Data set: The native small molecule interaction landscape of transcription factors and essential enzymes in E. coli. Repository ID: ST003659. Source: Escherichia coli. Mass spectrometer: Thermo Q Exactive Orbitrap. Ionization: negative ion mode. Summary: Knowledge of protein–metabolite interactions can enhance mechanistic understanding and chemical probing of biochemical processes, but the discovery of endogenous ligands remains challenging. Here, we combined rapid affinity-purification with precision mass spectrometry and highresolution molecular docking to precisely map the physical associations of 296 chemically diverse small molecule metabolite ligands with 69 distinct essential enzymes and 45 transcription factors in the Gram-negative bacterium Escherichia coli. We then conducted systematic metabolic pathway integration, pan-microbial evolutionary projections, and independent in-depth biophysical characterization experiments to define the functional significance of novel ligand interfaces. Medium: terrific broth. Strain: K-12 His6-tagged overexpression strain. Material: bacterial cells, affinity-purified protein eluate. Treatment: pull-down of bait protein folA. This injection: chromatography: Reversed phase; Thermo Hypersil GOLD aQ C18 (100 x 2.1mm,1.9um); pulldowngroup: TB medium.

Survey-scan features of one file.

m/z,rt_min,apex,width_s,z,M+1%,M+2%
186.938,0.99,2.6e5,7,-,-,-
381.119,0.99,2.3e5,6,-,-,-
222.936,0.99,2.2e5,7,-,-,-
409.848,0.99,2.1e5,7,-,-,-
288.888,0.99,2.1e5,5,-,-,-
121.028,1.01,1.1e6,13,-,-,-
109.996,1.01,8.5e5,8,-,-,-
351.889,1.01,7.0e5,7,-,-,-
376.896,1.01,7.0e5,6,-,-,-
416.888,1.01,5.3e5,6,-,-,-
352.862,1.01,5.2e5,8,-,-,-
124.011,1.01,4.4e5,8,-,-,-
417.861,1.01,4.2e5,7,-,-,-
523.825,1.01,3.4e5,6,-,-,-
276.999,1.01,3.3e5,7,-,-,-
152.977,1.01,3.2e5,12,-,-,-
419.877,1.01,2.9e5,5,-,-,-
457.854,1.01,2.9e5,9,-,-,-
354.878,1.01,2.7e5,5,-,-,-
166.993,1.01,2.7e5,9,-,-,-
237.006,1.01,2.5e5,6,-,-,-
313.894,1.01,2.5e5,5,-,-,-
563.818,1.01,2.4e5,8,-,-,-
629.790,1.01,2.4e5,9,-,-,-
776.718,1.01,2.4e5,20,-,-,-
359.975,1.01,2.3e5,5,-,-,-
710.747,1.01,2.3e5,16,-,-,-
223.942,1.01,2.1e5,14,-,-,-
107.007,1.03,4.8e6,7,-,-,-
277.972,1.03,3.5e6,8,-,-,-
317.964,1.03,3.0e6,9,-,-,-
280.960,1.03,2.0e6,9,-,-,-
386.924,1.03,1.3e6,9,-,-,-
269.969,1.03,1.2e6,12,-,-,-
320.953,1.03,1.2e6,9,-,-,-
448.935,1.03,1.2e6,8,-,-,-
342.971,1.03,1.1e6,7,-,-,-
488.928,1.03,1.1e6,8,-,-,-
382.963,1.03,1.1e6,8,-,-,-
229.977,1.03,1.0e6,10,-,-,-
